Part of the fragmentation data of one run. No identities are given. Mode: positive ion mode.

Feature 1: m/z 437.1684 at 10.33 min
125.0767, 550;
135.1136, 435;
137.0755, 1000;
147.1145, 440;
153.0008, 470;
172.0792, 415;
177.1663, 655;
178.9908, 615;
197.0755, 480;
205.0372, 535;
211.0930, 425;
233.0463, 535;
259.0056, 430;
263.0580, 440;
287.0173, 440;
300.2775, 455;
303.1092, 765;
388.1708, 450;
389.2119, 415;
390.2325, 425;
391.1328, 565;
421.4453, 415

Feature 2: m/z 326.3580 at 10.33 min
111.0522, 185;
134.9931, 185;
142.1230, 173;
147.9832, 210;
178.0179, 267;
183.0654, 173;
186.2199, 749;
188.9898, 224;
203.0683, 242;
205.0072, 219;
207.0999, 429;
234.1484, 162;
241.0078, 187;
252.9483, 173;
267.1936, 153;
291.0457, 230;
304.0877, 153;
310.3107, 1000;
324.2231, 180

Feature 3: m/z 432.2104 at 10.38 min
105.0717, 42;
107.0879, 190;
111.0441, 93;
117.0721, 43;
119.0873, 1000;
120.0897, 28;
129.0541, 45;
133.0642, 37;
134.0690, 29;
135.0815, 733;
136.0817, 94;
182.1315, 32;
193.1235, 27;
239.1637, 33;
241.8862, 27;
277.0598, 29;
306.1611, 30;
339.1475, 34;
387.1894, 35;
389.1759, 46;
397.2325, 27;
398.0324, 27

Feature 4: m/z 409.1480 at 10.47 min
137.0126, 516;
153.0034, 380;
155.0173, 275;
171.0121, 1000;
174.9752, 662;
176.9923, 225;
179.1423, 228;
189.0313, 288;
194.9930, 222;
195.1203, 306;
197.0897, 236;
223.0650, 312;
223.1181, 314;
225.0441, 406;
227.0464, 251;
246.0215, 225;
310.3165, 296;
312.8725, 220;
391.2364, 220;
392.2238, 238;
407.2424, 380;
407.2831, 251

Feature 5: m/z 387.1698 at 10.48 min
110.0847, 42;
115.9623, 38;
139.0745, 42;
147.1191, 79;
175.0158, 1000;
176.0194, 73;
181.0278, 61;
193.0248, 131;
223.1101, 44;
225.0451, 83;
228.0452, 55;
231.0782, 198;
232.0798, 121;
249.0843, 48;
270.9414, 42;
275.0649, 247;
276.0771, 57;
293.2925, 38;
324.3268, 49;
331.1306, 527;
331.2642, 38;
332.1339, 169

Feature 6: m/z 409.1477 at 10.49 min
119.0085, 391;
137.0107, 384;
152.9994, 554;
154.0119, 340;
155.0149, 292;
163.0290, 279;
170.9236, 272;
171.0182, 1000;
173.0112, 374;
176.9835, 269;
178.1200, 374;
187.0705, 391;
195.1053, 292;
210.0090, 255;
237.1137, 497;
264.1722, 337;
301.0605, 299;
316.2771, 262;
346.2626, 299;
362.1851, 367;
364.1581, 282;
407.2657, 395

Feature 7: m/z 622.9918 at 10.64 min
246.9227, 43;
269.9391, 74;
287.9451, 61;
289.9443, 71;
290.9249, 47;
329.9592, 59;
331.9540, 127;
351.9600, 103;
353.9526, 55;
391.9731, 58;
393.9722, 252;
395.9633, 58;
413.9780, 143;
415.9724, 152;
455.9893, 206;
457.9803, 56;
475.9932, 186;
477.9881, 385;
540.0060, 1000;
541.0072, 144;
558.0151, 384;
559.0225, 64

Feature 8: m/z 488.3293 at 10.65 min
97.0637, 56;
111.0394, 49;
114.1132, 63;
119.0818, 86;
135.1189, 62;
136.0630, 460;
137.0452, 1000;
138.0427, 58;
155.0540, 59;
156.0840, 54;
160.1231, 67;
161.1323, 111;
189.0584, 51;
199.1703, 56;
209.1797, 64;
219.0521, 58;
335.2998, 86;
352.3123, 77;
444.3516, 138;
446.3459, 60;
447.2507, 61;
486.2929, 53

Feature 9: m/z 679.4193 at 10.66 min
109.0665, 80;
136.0491, 76;
137.0963, 71;
169.1015, 85;
198.0773, 72;
209.0770, 83;
217.1560, 68;
229.0546, 79;
265.1220, 89;
295.1952, 99;
296.2255, 73;
301.1526, 78;
303.1893, 78;
305.1406, 99;
330.1122, 90;
353.2387, 74;
365.1711, 71;
437.1927, 1000;
438.1960, 310;
495.2923, 82;
514.1514, 69;
677.4312, 75

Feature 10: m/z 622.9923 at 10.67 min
125.9950, 61;
269.9363, 64;
287.9495, 63;
289.9438, 82;
290.9320, 54;
291.9406, 69;
329.9588, 56;
331.9557, 168;
349.9655, 54;
351.9588, 142;
373.9694, 51;
393.9681, 372;
395.9647, 66;
413.9765, 176;
415.9734, 182;
455.9861, 237;
475.9921, 285;
477.9887, 431;
478.9835, 54;
540.0046, 1000;
541.0079, 139;
558.0156, 389

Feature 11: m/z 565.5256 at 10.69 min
102.0927, 63;
122.0485, 54;
123.0438, 98;
231.0324, 58;
249.1774, 75;
258.9010, 57;
261.1136, 54;
281.2977, 49;
282.2775, 990;
283.2852, 191;
284.2844, 72;
297.1390, 51;
299.3026, 173;
309.3306, 135;
310.3097, 1000;
311.2846, 89;
311.3135, 239;
327.3338, 239;
437.2213, 74;
463.3077, 59;
469.1271, 60;
521.2833, 68

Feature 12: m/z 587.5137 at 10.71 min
111.0956, 656;
115.9695, 608;
140.0699, 743;
156.9881, 534;
174.0759, 656;
205.0868, 717;
251.0305, 595;
255.1131, 541;
271.1467, 588;
307.0479, 676;
307.2109, 541;
317.1722, 946;
343.9699, 554;
375.2513, 723;
392.7455, 723;
398.1617, 575;
410.1953, 561;
437.1880, 595;
448.8134, 581;
505.0319, 561;
506.9729, 662;
558.0081, 1000

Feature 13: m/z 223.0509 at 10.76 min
107.0900, 490;
142.9673, 270;
142.9831, 256;
149.0502, 223;
153.9821, 237;
163.1083, 251;
169.0912, 204;
179.0871, 264;
181.1007, 183;
191.0004, 469;
197.0949, 638;
198.9915, 185;
207.0331, 659;
207.0951, 185;
209.0141, 1000;
210.0184, 466;
211.0148, 264

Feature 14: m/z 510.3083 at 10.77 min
96.0909, 706;
123.0435, 565;
135.9747, 655;
137.0599, 508;
157.9106, 570;
159.0299, 1000;
173.0961, 508;
185.1351, 599;
202.1215, 757;
230.9767, 508;
237.0998, 537;
238.1430, 457;
265.1044, 508;
311.0360, 491;
334.0518, 503;
345.0692, 531;
350.0910, 457;
365.2293, 469;
377.0693, 463;
421.1791, 633;
451.2207, 497;
465.1893, 463

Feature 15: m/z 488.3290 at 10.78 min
95.0872, 38;
115.0777, 26;
121.1030, 21;
135.1152, 33;
136.0686, 34;
137.0466, 1000;
138.0467, 56;
167.1432, 21;
173.1343, 23;
205.1951, 21;
212.1635, 49;
227.1629, 21;
335.2968, 53;
443.3410, 20;
444.3611, 57;
471.3352, 431;
472.3399, 127;
473.3415, 21

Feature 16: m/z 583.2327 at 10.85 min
105.0382, 790;
177.0189, 609;
193.1252, 594;
227.0909, 652;
244.0678, 594;
249.1145, 1000;
251.0301, 616;
271.1027, 862;
279.1152, 609;
293.1754, 775;
295.2173, 652;
311.3189, 587;
324.2224, 572;
325.0877, 609;
335.1756, 609;
377.0998, 616;
390.2992, 710;
406.2318, 616;
410.1478, 739;
426.2770, 688;
558.0190, 964;
562.2612, 587

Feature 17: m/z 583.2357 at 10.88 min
95.0778, 518;
115.0779, 1000;
166.0170, 599;
181.0786, 555;
183.1016, 611;
185.9658, 500;
189.0494, 617;
190.0830, 525;
195.0965, 543;
199.0020, 555;
207.0930, 506;
209.0852, 839;
251.1288, 537;
266.1681, 518;
281.2081, 605;
299.1946, 722;
328.2269, 587;
354.2368, 555;
391.2164, 648;
418.0254, 728;
419.1679, 747;
558.0101, 512

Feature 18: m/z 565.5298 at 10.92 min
123.0489, 35;
124.0552, 42;
184.8946, 46;
201.0150, 39;
241.1423, 47;
273.1656, 34;
281.2959, 175;
282.2796, 1000;
283.2812, 160;
285.2189, 44;
299.3097, 137;
300.3091, 75;
309.3261, 154;
310.3102, 989;
311.3145, 204;
327.3389, 143;
328.3438, 42;
345.0248, 37;
396.7552, 40;
463.1998, 34;
547.5446, 45;
563.3727, 320

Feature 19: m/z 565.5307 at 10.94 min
140.0715, 31;
155.0719, 31;
173.0656, 31;
180.0808, 31;
183.1040, 48;
204.1179, 31;
281.2946, 140;
282.2796, 948;
283.2834, 246;
284.2852, 35;
299.3062, 210;
309.3288, 150;
310.3124, 1000;
311.3112, 179;
312.3197, 37;
327.3353, 132;
328.3464, 54;
333.2022, 38;
437.2012, 33;
452.8620, 30;
519.2505, 38;
563.3337, 35

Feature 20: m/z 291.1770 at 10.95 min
122.0586, 29;
125.0680, 27;
125.1121, 28;
151.0783, 36;
159.0798, 37;
217.1196, 32;
217.1632, 59;
218.1644, 25;
221.1521, 29;
224.9859, 38;
233.1564, 116;
234.1538, 49;
235.1278, 34;
246.1191, 37;
248.1670, 43;
248.9819, 26;
249.1850, 1000;
250.1870, 146;
250.2328, 28;
271.2136, 28;
275.1947, 29

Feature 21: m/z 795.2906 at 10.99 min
125.0651, 178;
173.0764, 194;
178.9827, 192;
205.0564, 196;
231.0101, 234;
334.2274, 205;
339.2464, 644;
361.2257, 281;
383.2789, 181;
411.2141, 183;
415.2063, 234;
437.1880, 192;
449.3261, 212;
479.2384, 1000;
480.2387, 374;
513.3251, 183;
524.2875, 241;
703.2935, 207;
703.3279, 189;
705.3410, 726;
749.3259, 223;
793.3209, 281

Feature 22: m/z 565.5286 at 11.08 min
107.0920, 28;
179.1539, 25;
209.0825, 28;
229.1446, 28;
281.2970, 169;
282.1756, 29;
282.2783, 916;
283.2798, 168;
299.3069, 110;
309.1926, 33;
309.3280, 163;
310.3097, 1000;
311.3130, 288;
323.1276, 39;
327.3369, 184;
328.3416, 35;
411.2278, 28;
487.3539, 49;
500.3505, 27;
519.2232, 25;
563.3435, 30;
563.3812, 31

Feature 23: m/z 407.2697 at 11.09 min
113.0524, 85;
131.0070, 78;
137.0038, 74;
152.0241, 62;
155.0204, 222;
156.0211, 68;
171.0148, 1000;
172.0159, 102;
173.0083, 95;
187.1131, 62;
215.1459, 71;
222.1139, 60;
223.0660, 192;
225.0433, 304;
226.0405, 70;
227.0384, 88;
278.1174, 64;
299.0614, 148;
300.0637, 179;
344.1527, 69;
362.1665, 113;
405.2464, 112

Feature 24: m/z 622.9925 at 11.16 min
245.9346, 53;
269.9331, 60;
289.9420, 71;
290.0084, 57;
290.9264, 55;
291.9394, 56;
331.9559, 127;
333.9456, 59;
351.9619, 132;
371.9669, 51;
391.9768, 72;
393.9710, 264;
413.9773, 136;
415.9730, 150;
455.9884, 217;
457.9862, 65;
475.9951, 241;
477.9894, 379;
540.0064, 1000;
541.0096, 160;
558.0139, 297;
559.0159, 58

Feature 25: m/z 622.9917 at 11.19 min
269.9383, 47;
274.9312, 45;
289.9398, 56;
290.9206, 45;
329.9555, 67;
331.9532, 142;
333.9487, 49;
351.9598, 122;
393.9726, 231;
411.9773, 55;
413.9740, 198;
415.9752, 183;
416.9544, 63;
455.9884, 192;
457.9873, 76;
475.9941, 365;
477.9887, 456;
478.9887, 56;
540.0058, 1000;
541.0066, 136;
558.0154, 375;
559.0140, 50

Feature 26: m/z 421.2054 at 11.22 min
99.0475, 183;
146.9845, 425;
171.0139, 232;
183.1940, 168;
184.9884, 154;
215.9414, 128;
221.0557, 843;
223.1206, 128;
227.1038, 148;
238.1238, 139;
249.1587, 127;
272.1447, 149;
274.9714, 125;
278.1766, 128;
289.2214, 157;
293.0636, 186;
319.2321, 239;
321.1468, 1000;
336.2437, 152;
365.1373, 128;
404.9615, 124;
405.2533, 125

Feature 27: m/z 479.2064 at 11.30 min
123.1178, 110;
194.0886, 97;
225.0415, 238;
227.0221, 89;
249.1787, 85;
263.1263, 1000;
264.1288, 171;
265.0990, 86;
285.0167, 84;
299.0629, 410;
310.1248, 372;
311.1255, 129;
343.0126, 83;
385.2417, 351;
386.2410, 97;
387.2192, 249;
389.1897, 84;
432.2252, 386;
433.2342, 166;
434.2088, 179;
477.2597, 194;
477.3232, 140

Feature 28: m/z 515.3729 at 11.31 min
109.1015, 57;
137.9670, 55;
149.0702, 63;
164.0381, 52;
164.0935, 1000;
165.0936, 260;
174.1163, 78;
179.1406, 58;
193.9940, 56;
203.0323, 55;
219.1709, 59;
223.1791, 64;
256.2594, 54;
269.2113, 60;
307.2126, 67;
311.0648, 49;
323.1535, 68;
335.2900, 82;
375.2638, 53;
399.3222, 49;
456.3061, 55;
513.0756, 71

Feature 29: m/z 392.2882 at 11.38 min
117.9598, 108;
123.1226, 106;
142.0768, 148;
146.1054, 131;
151.0034, 97;
153.0638, 152;
212.0987, 129;
227.0418, 161;
229.1519, 94;
231.0992, 85;
236.1588, 128;
250.1792, 683;
251.1688, 113;
252.1767, 95;
264.1937, 1000;
265.1977, 99;
287.0027, 104;
347.2577, 102;
349.2208, 144;
356.0752, 97;
375.2969, 138;
390.2979, 314

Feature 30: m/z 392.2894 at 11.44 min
107.0847, 107;
146.1027, 107;
153.1270, 127;
163.0663, 121;
171.0966, 95;
185.1018, 99;
225.0521, 150;
226.0469, 113;
236.1620, 413;
237.1646, 166;
239.2068, 103;
250.1790, 1000;
251.1823, 241;
270.1183, 123;
274.0869, 112;
305.1391, 108;
321.2178, 98;
325.2239, 100;
333.2693, 154;
334.1446, 109;
355.2838, 144;
372.1731, 169

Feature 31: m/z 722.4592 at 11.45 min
121.0652, 282;
133.0872, 351;
147.0817, 194;
149.0944, 169;
165.0914, 167;
177.1122, 262;
191.1092, 121;
209.1167, 145;
211.1350, 132;
221.1352, 120;
247.2052, 851;
248.2081, 230;
259.0644, 74;
273.2299, 78;
275.2389, 94;
291.2321, 1000;
335.2539, 111;
353.2135, 91;
392.3119, 186;
705.4824, 252;
706.4852, 226;
719.5159, 111

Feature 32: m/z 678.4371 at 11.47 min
121.0657, 107;
123.0832, 99;
133.0869, 800;
135.0787, 138;
147.0804, 170;
163.1138, 268;
165.0910, 103;
177.1146, 217;
191.1075, 100;
209.1148, 114;
221.1380, 175;
247.2049, 676;
248.2039, 88;
265.0986, 98;
291.2311, 1000;
292.2365, 197;
335.2530, 93;
379.2854, 104;
392.3219, 198;
535.3049, 117;
661.4508, 412;
662.4478, 99

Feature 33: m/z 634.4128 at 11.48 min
121.0650, 286;
131.0704, 119;
133.0870, 518;
149.0989, 110;
163.1092, 116;
165.0954, 208;
177.1087, 235;
190.0551, 99;
211.1291, 94;
221.1420, 144;
239.1667, 98;
247.2046, 1000;
248.2094, 350;
255.1573, 105;
291.2327, 982;
292.2379, 220;
317.2482, 101;
319.2282, 143;
335.2582, 197;
491.2985, 106;
617.4316, 186;
618.4276, 221

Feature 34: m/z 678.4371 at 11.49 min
121.0671, 279;
133.0864, 440;
135.0766, 102;
147.0853, 234;
147.1158, 99;
149.1000, 188;
165.0896, 236;
177.1110, 438;
178.1100, 117;
191.1067, 163;
194.1313, 101;
221.1401, 145;
222.1473, 99;
247.2060, 956;
248.2160, 174;
273.2257, 143;
291.2318, 1000;
292.2309, 228;
335.2540, 104;
392.3170, 180;
435.2834, 137;
661.4499, 406

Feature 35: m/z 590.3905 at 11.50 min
121.0661, 177;
121.1009, 94;
122.0674, 65;
133.0858, 215;
147.0776, 68;
163.1116, 56;
165.0926, 65;
177.1153, 98;
209.1201, 100;
221.1400, 62;
247.2065, 346;
248.2128, 92;
273.2190, 94;
291.2335, 420;
292.2335, 90;
310.3082, 98;
335.2509, 75;
351.2813, 60;
447.2527, 73;
448.2542, 54;
587.5540, 1000;
588.5524, 723

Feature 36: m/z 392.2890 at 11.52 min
97.0695, 331;
121.1060, 311;
123.0865, 415;
140.0476, 269;
153.0432, 361;
158.0658, 244;
170.1513, 269;
179.0662, 244;
196.1341, 297;
206.1292, 241;
227.1987, 381;
250.1730, 667;
251.1847, 238;
264.1903, 283;
278.1490, 277;
304.0191, 258;
319.1732, 280;
322.2223, 241;
349.2145, 431;
350.2090, 238;
351.0299, 280;
390.2933, 1000

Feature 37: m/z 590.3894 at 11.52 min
95.0905, 49;
133.0860, 145;
147.0809, 66;
149.0936, 84;
165.0923, 145;
177.1141, 100;
209.1206, 90;
247.2056, 450;
248.2113, 106;
291.2315, 370;
292.2441, 63;
310.3046, 74;
319.2195, 47;
321.2488, 48;
322.3071, 60;
335.2576, 61;
351.2908, 160;
359.2132, 43;
447.2602, 70;
573.3992, 70;
587.5478, 1000;
588.5488, 809

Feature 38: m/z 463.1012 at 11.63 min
149.0483, 68;
167.0565, 66;
207.0294, 78;
223.0633, 389;
224.0626, 68;
225.0440, 865;
226.0449, 185;
227.0178, 112;
245.0331, 40;
266.9945, 34;
281.0498, 123;
283.0298, 90;
284.0328, 40;
285.0147, 173;
286.0094, 36;
299.0617, 1000;
300.0625, 219;
301.0587, 155;
303.0204, 47;
355.0729, 35;
356.0694, 66;
359.0229, 37

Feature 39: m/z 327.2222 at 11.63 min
95.0866, 45;
96.9946, 44;
97.0254, 69;
109.1003, 83;
117.0422, 65;
123.0409, 40;
134.1000, 45;
136.0516, 55;
152.0824, 49;
163.0795, 40;
179.0629, 47;
187.1081, 85;
197.1016, 41;
211.1534, 41;
227.1261, 38;
233.1905, 44;
236.0729, 51;
266.1484, 47;
270.2782, 80;
281.1171, 58;
324.9336, 40;
325.2106, 1000

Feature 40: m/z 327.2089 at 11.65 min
121.0669, 34;
123.0837, 32;
129.0869, 29;
133.1008, 28;
142.0849, 31;
169.0435, 36;
179.0735, 50;
187.1122, 40;
194.1057, 28;
195.1019, 30;
227.0240, 35;
233.1155, 29;
237.0877, 28;
253.0994, 30;
253.1429, 39;
269.1874, 30;
269.9763, 30;
274.0536, 36;
280.1620, 25;
283.1620, 28;
325.2149, 1000;
325.3090, 32

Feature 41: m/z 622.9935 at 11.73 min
289.9442, 54;
290.9226, 57;
291.9355, 68;
309.9529, 68;
311.9412, 50;
329.9582, 74;
331.9582, 122;
333.9494, 61;
351.9592, 111;
371.9713, 57;
393.9738, 211;
413.9737, 184;
415.9696, 145;
455.9857, 177;
457.9808, 50;
475.9904, 301;
477.9925, 371;
478.9897, 73;
540.0076, 1000;
541.0134, 145;
558.0162, 384;
559.0198, 70

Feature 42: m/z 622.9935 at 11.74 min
204.9736, 57;
247.9352, 44;
287.9518, 44;
289.9382, 64;
329.9528, 45;
331.9567, 136;
349.9623, 51;
351.9585, 74;
353.9535, 85;
373.9666, 47;
391.9738, 55;
393.9712, 168;
413.9741, 192;
415.9704, 167;
455.9921, 228;
457.9803, 55;
475.9950, 230;
477.9887, 332;
478.9897, 53;
540.0055, 1000;
541.0141, 85;
558.0195, 326

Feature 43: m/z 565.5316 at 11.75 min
281.2918, 132;
282.1554, 27;
282.2799, 861;
283.2828, 268;
299.3076, 166;
300.3077, 65;
305.2473, 22;
309.3253, 94;
310.3104, 1000;
311.3140, 201;
312.3094, 26;
322.3163, 25;
327.3359, 114;
328.3441, 60;
390.3013, 29;
562.3964, 38;
563.3849, 44

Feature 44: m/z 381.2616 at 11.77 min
100.0787, 81;
106.0761, 88;
168.1065, 80;
173.0560, 93;
180.0988, 124;
195.1285, 119;
225.1565, 142;
234.1141, 260;
235.1100, 85;
236.1205, 108;
251.0466, 381;
263.1691, 76;
279.1741, 238;
280.1748, 124;
287.2663, 75;
291.1715, 437;
293.1833, 100;
322.2115, 135;
336.2286, 1000;
348.2856, 105;
363.2487, 82;
379.2407, 95

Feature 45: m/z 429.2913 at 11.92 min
111.0423, 385;
121.0665, 259;
137.0885, 422;
145.0220, 310;
162.0914, 313;
182.1290, 1000;
223.0882, 268;
282.2761, 449;
292.1655, 259;
298.1581, 289;
299.1199, 286;
301.1380, 383;
309.1304, 271;
336.2283, 446;
368.2629, 259;
372.2966, 274;
382.2362, 768;
383.2660, 331;
387.2128, 380;
393.2981, 464;
427.1830, 262;
427.2493, 455

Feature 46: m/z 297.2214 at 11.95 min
109.1057, 713;
137.0619, 416;
152.0844, 388;
153.0925, 445;
163.1515, 464;
165.0907, 435;
197.1990, 464;
198.0957, 416;
198.2287, 445;
201.1108, 373;
202.0978, 388;
203.0861, 354;
209.1025, 388;
221.1452, 349;
225.0436, 1000;
229.1080, 536;
236.1367, 388;
237.1097, 531;
243.2110, 435;
256.2675, 388;
282.1967, 359;
295.1415, 703

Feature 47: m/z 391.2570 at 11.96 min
99.0419, 435;
107.0863, 781;
126.0938, 552;
149.0317, 388;
150.0981, 327;
151.1129, 322;
166.1565, 346;
183.1734, 467;
198.0820, 402;
209.0909, 318;
215.0553, 547;
217.0500, 350;
224.0717, 355;
251.1699, 421;
271.1183, 458;
299.0621, 580;
319.2144, 486;
348.1975, 397;
351.0539, 738;
389.1927, 374;
389.2623, 1000;
389.3080, 537

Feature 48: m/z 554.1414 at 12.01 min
223.0639, 951;
224.0654, 150;
225.0438, 807;
226.0452, 146;
227.0244, 84;
267.0000, 160;
281.0504, 153;
285.0102, 433;
286.0077, 103;
287.0081, 71;
299.0620, 885;
300.0624, 280;
301.0591, 180;
303.0213, 156;
355.0691, 1000;
356.0700, 260;
357.0652, 145;
359.0252, 61;
371.1003, 152;
372.1003, 62;
373.0830, 107;
374.0790, 58

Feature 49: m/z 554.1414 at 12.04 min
167.0561, 77;
223.0635, 887;
224.0645, 180;
225.0430, 1000;
226.0439, 174;
227.0225, 94;
227.0453, 82;
267.0001, 127;
268.9798, 105;
281.0521, 203;
285.0100, 595;
286.0090, 123;
299.0620, 944;
300.0622, 238;
301.0596, 150;
303.0198, 213;
355.0687, 967;
356.0709, 312;
357.0703, 150;
359.0264, 111;
371.0999, 142;
373.0787, 148

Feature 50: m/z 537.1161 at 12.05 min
111.1164, 49;
168.0596, 66;
203.1033, 47;
223.0596, 120;
225.0465, 88;
225.1100, 60;
235.1416, 60;
267.9985, 49;
268.9851, 81;
281.1001, 49;
282.2787, 1000;
283.2838, 258;
285.0204, 49;
285.0450, 90;
299.3016, 108;
300.3023, 57;
303.0224, 61;
310.3056, 53;
461.2766, 106;
485.3186, 48;
516.4125, 48;
534.4033, 67

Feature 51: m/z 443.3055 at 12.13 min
119.0803, 188;
123.0350, 194;
137.0535, 169;
207.0962, 209;
209.0845, 158;
248.1365, 177;
251.1297, 194;
278.8619, 162;
287.2653, 156;
306.1740, 179;
307.1582, 177;
312.1805, 173;
358.3571, 190;
376.3239, 1000;
377.3265, 167;
379.2437, 160;
382.2278, 162;
382.2733, 186;
395.2730, 160;
396.2592, 252;
400.1382, 162;
441.4357, 167

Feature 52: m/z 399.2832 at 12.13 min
109.1016, 427;
137.0479, 435;
173.1357, 381;
177.1621, 435;
178.1231, 393;
179.0691, 360;
180.1063, 368;
192.1187, 406;
210.0905, 377;
236.1252, 485;
237.1159, 431;
238.1189, 515;
243.0751, 883;
244.0701, 519;
273.2206, 385;
279.1774, 410;
291.1701, 624;
310.3091, 761;
336.2249, 1000;
337.2334, 356;
339.1481, 557;
397.3109, 381

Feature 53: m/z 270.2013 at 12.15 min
98.0628, 201;
100.0825, 64;
122.0930, 37;
126.0953, 67;
140.1062, 190;
160.0863, 38;
161.0871, 48;
167.0732, 41;
168.1034, 247;
169.0982, 44;
182.1144, 46;
189.1190, 59;
193.0837, 41;
207.1524, 84;
208.1550, 84;
223.1507, 51;
224.1282, 68;
225.1075, 50;
225.1604, 1000;
226.1423, 168;
226.1655, 83;
231.1213, 62

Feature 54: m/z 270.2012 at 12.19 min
98.0681, 47;
108.0832, 53;
109.0632, 43;
126.0892, 92;
140.1070, 282;
141.1157, 65;
149.1339, 38;
149.9911, 42;
150.0908, 47;
152.1060, 36;
167.1187, 154;
168.1026, 468;
169.1034, 115;
207.1494, 378;
207.1882, 57;
215.1816, 47;
217.1592, 55;
224.1236, 55;
225.1597, 1000;
226.1432, 288;
227.1551, 49;
228.1595, 38

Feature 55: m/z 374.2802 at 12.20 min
99.0482, 1000;
109.1029, 443;
122.9530, 407;
123.0432, 531;
135.1001, 485;
153.0540, 402;
200.1400, 423;
215.0733, 376;
247.0128, 918;
249.0121, 454;
254.1595, 495;
265.1451, 515;
303.0655, 407;
320.2637, 433;
323.1848, 474;
328.2711, 552;
331.1826, 541;
333.1854, 490;
341.1819, 397;
353.0684, 438;
372.2690, 381;
372.2981, 443

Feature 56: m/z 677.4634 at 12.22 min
123.0459, 172;
128.0326, 117;
152.0450, 112;
287.1565, 170;
308.2630, 165;
322.2808, 107;
348.2568, 149;
348.2847, 228;
349.2809, 169;
374.2997, 550;
375.3040, 395;
376.3212, 405;
377.3254, 277;
417.3289, 136;
435.2834, 1000;
545.4702, 145;
572.4792, 137;
590.4662, 646;
591.2700, 114;
591.4705, 183;
615.4969, 112;
659.4886, 280

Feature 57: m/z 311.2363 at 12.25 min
95.0500, 484;
127.0400, 235;
140.9589, 280;
161.0941, 235;
173.0976, 322;
182.1230, 682;
185.1069, 232;
198.1358, 294;
210.1154, 239;
223.0623, 273;
253.1426, 284;
257.0726, 260;
266.1337, 862;
268.1748, 239;
294.1481, 260;
309.1292, 1000;
309.1652, 433;
309.2113, 260;
309.3372, 775

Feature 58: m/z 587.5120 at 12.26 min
104.0459, 396;
121.0649, 330;
123.0432, 305;
133.0856, 467;
167.9989, 302;
173.0855, 336;
191.0884, 336;
193.0825, 293;
203.1117, 405;
209.0872, 449;
249.1500, 330;
267.0899, 389;
271.1133, 324;
307.2548, 389;
311.2555, 1000;
321.2350, 308;
377.2232, 283;
436.3076, 290;
486.4162, 311;
584.9002, 467;
585.2768, 788;
585.4661, 508

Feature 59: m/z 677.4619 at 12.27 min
106.0518, 158;
128.0332, 270;
207.1060, 129;
229.0594, 127;
237.1131, 123;
252.2354, 153;
282.2822, 180;
307.1407, 129;
309.2670, 176;
327.2753, 152;
374.3017, 165;
435.2845, 1000;
436.2820, 162;
551.3450, 215;
559.5226, 217;
572.4564, 137;
590.4711, 918;
591.4939, 127;
592.4741, 128;
620.3810, 130;
659.4951, 343;
675.3390, 245

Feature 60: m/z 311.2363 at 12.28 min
109.1051, 592;
131.0058, 475;
133.0989, 654;
136.1127, 580;
138.0907, 580;
177.1664, 518;
184.1009, 617;
192.1001, 531;
203.1814, 549;
204.1514, 784;
236.0539, 543;
238.1395, 691;
241.1586, 500;
249.1734, 623;
250.1338, 845;
252.1299, 679;
265.0864, 482;
267.1675, 469;
268.1530, 549;
292.1773, 420;
308.1415, 463;
309.3241, 1000

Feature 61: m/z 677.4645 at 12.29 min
157.0278, 129;
173.0748, 119;
191.1317, 161;
218.0767, 133;
252.2361, 150;
311.2524, 123;
348.2485, 145;
391.2901, 149;
397.2581, 118;
417.2719, 122;
435.2825, 1000;
436.2900, 278;
546.4532, 117;
560.5209, 131;
572.4587, 357;
590.4750, 748;
591.4745, 362;
621.3025, 119;
659.4962, 201;
674.4584, 125;
674.5162, 146;
675.4583, 139

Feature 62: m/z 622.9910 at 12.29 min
269.9329, 72;
274.9316, 63;
287.9446, 54;
289.9446, 50;
290.9269, 71;
291.9439, 62;
331.9525, 212;
351.9582, 232;
353.9576, 100;
371.9678, 56;
393.9730, 208;
413.9758, 144;
415.9752, 145;
455.9857, 225;
457.9894, 82;
475.9956, 269;
477.9867, 317;
478.9767, 51;
540.0059, 1000;
541.0120, 85;
558.0145, 395;
559.0110, 69

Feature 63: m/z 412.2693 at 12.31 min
121.0633, 23;
376.3194, 1000;
377.3212, 294;
378.3165, 28

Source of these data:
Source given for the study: Colostethus panamansis
Mass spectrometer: maXis
Setting: ventral skin
Extract: ethyl acetate
Medium: R2A broth
Dataset: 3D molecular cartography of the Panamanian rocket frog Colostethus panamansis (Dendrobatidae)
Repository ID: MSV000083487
